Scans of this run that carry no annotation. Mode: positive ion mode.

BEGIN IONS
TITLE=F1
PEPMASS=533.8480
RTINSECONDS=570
133.088 8
144.077 5
177.113 5
289.162 4
333.189 7
525.283 5
531.378 4
533.849 100
END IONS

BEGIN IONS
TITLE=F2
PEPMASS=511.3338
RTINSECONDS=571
133.085 6
144.073 4
166.090 4
177.113 5
221.138 3
289.166 2
333.185 7
377.211 7
421.243 2
437.233 2
463.254 3
481.254 3
508.823 2
511.333 100
END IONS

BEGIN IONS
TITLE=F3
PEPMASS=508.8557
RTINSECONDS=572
124.082 19
133.086 94
144.077 48
166.089 31
177.112 100
178.116 22
188.103 21
221.140 26
333.188 48
377.213 52
419.222 28
463.250 22
481.263 34
507.276 18
END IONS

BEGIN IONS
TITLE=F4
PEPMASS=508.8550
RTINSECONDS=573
133.087 78
144.077 100
166.091 34
177.114 45
289.167 23
333.190 54
377.218 58
481.261 26
END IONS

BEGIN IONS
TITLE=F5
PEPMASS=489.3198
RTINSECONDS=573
133.087 6
144.079 7
166.086 3
177.112 6
188.107 3
289.164 3
333.192 4
377.211 6
413.293 3
481.255 4
482.246 3
486.811 4
487.353 6
489.319 100
END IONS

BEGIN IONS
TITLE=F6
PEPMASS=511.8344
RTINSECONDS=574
133.085 10
289.161 9
333.192 8
511.834 100
END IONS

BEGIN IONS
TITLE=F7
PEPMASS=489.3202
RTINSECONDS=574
133.086 8
144.077 7
166.094 3
177.113 6
287.147 3
289.163 3
309.200 2
333.185 4
377.213 4
437.234 2
481.256 3
486.309 4
487.360 3
489.320 100
END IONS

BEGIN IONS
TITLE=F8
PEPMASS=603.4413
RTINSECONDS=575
603.342 1
603.443 100
END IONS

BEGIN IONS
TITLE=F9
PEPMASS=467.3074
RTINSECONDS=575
133.085 13
144.078 4
177.114 6
178.118 4
333.191 8
375.204 4
464.314 4
464.796 5
467.305 100
END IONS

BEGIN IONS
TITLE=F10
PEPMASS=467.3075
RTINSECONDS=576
133.088 4
144.078 4
177.113 9
221.135 4
289.156 3
333.190 6
378.214 4
437.236 4
464.301 5
464.806 5
467.306 100
END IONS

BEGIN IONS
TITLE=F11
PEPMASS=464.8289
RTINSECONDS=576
133.085 86
144.078 46
177.112 79
277.093 32
333.189 100
377.211 60
378.226 37
413.289 34
421.241 29
437.238 52
END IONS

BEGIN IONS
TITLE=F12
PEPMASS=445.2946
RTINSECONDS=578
437.231 14
442.285 19
445.292 100
END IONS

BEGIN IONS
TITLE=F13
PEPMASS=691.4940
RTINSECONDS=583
166.092 6
691.494 100
END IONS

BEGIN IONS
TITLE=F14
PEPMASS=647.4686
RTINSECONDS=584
133.087 1
647.468 100
END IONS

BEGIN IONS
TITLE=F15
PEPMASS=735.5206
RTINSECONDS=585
133.086 2
735.518 100
END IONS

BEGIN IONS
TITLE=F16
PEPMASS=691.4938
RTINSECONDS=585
133.084 1
691.494 100
END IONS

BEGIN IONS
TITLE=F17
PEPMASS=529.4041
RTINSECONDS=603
527.333 5
527.374 7
529.407 100
END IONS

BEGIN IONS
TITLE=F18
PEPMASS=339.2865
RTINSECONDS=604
339.286 100
END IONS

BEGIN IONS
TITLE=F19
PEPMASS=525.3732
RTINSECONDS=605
133.084 4
525.374 100
END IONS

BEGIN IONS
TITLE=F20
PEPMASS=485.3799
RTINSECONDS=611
485.378 100
END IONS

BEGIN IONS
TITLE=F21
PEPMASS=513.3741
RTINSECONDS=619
257.136 21
258.141 4
511.355 15
513.374 100
END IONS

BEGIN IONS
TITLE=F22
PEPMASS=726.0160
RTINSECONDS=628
117.091 42
157.103 54
175.134 49
186.123 51
215.135 34
313.196 46
331.209 48
371.239 45
389.248 91
447.293 87
505.327 100
506.338 41
563.378 49
621.416 68
END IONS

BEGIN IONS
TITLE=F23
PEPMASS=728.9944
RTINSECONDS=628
117.091 11
186.120 8
233.181 7
389.250 11
447.285 14
448.304 11
505.336 11
563.363 11
564.377 11
622.414 9
679.453 6
728.997 100
END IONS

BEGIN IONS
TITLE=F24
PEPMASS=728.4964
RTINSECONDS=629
117.090 9
233.173 7
331.204 7
371.228 5
389.249 7
447.290 10
448.293 6
505.338 9
563.369 13
621.422 10
679.449 5
728.498 100
END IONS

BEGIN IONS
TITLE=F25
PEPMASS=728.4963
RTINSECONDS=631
117.093 5
157.105 5
175.134 7
233.171 5
313.196 9
389.249 14
447.291 12
448.305 6
505.329 8
506.334 5
563.375 5
621.410 6
679.458 6
728.491 100
END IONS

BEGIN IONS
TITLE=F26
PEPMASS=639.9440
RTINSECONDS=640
133.088 93
144.077 100
166.090 90
177.111 65
188.103 43
210.116 80
221.138 51
311.294 44
333.192 50
377.210 54
399.274 53
421.239 71
END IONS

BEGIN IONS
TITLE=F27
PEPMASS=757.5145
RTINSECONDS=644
157.105 7
175.134 7
186.122 11
331.214 5
389.247 14
447.287 10
448.292 5
505.333 8
506.333 5
563.374 8
621.412 6
679.455 6
737.496 6
757.516 100
END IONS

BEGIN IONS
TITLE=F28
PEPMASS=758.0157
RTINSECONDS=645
117.092 11
175.132 8
186.126 10
331.204 7
447.291 13
505.329 12
563.375 9
679.449 6
758.018 100
END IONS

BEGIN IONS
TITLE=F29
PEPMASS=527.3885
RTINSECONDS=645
243.126 4
527.388 100
END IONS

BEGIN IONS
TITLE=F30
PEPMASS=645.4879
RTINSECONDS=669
645.488 100
END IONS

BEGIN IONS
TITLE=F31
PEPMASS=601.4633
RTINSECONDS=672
601.463 100
END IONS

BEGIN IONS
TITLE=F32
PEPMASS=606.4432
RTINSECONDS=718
175.133 40
313.194 37
331.211 35
371.241 58
380.249 50
389.251 74
390.251 35
409.265 39
447.290 100
467.306 42
467.808 55
505.329 51
563.375 70
564.378 33
END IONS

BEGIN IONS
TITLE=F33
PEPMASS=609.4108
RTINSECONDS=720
175.135 9
283.265 22
284.270 7
313.196 9
380.245 7
389.252 18
409.264 14
438.292 9
447.293 19
467.309 8
467.815 7
505.332 12
563.378 13
609.410 100
END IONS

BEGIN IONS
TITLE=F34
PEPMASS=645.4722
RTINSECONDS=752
117.092 37
157.104 41
175.133 58
351.219 35
371.236 35
389.251 100
390.256 31
409.266 43
438.287 43
447.293 74
505.335 73
563.376 77
621.414 74
622.424 37
END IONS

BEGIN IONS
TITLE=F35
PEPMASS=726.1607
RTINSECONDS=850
380.245 24
380.744 14
389.248 17
409.267 32
438.286 26
438.785 23
447.288 18
467.307 13
467.805 13
496.327 17
525.349 14
525.848 16
563.381 16
726.161 100
END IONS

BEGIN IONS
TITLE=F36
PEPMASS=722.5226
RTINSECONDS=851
175.133 89
186.122 82
409.265 100
438.284 81
447.291 84
467.305 97
467.808 61
496.326 70
505.331 60
525.344 90
563.375 80
621.417 83
622.426 59
679.454 64
END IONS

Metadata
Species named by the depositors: Homo sapiens
Acquired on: maXis
Material: child mattress dust
Health: no asthma
Dataset: Mattress Dust
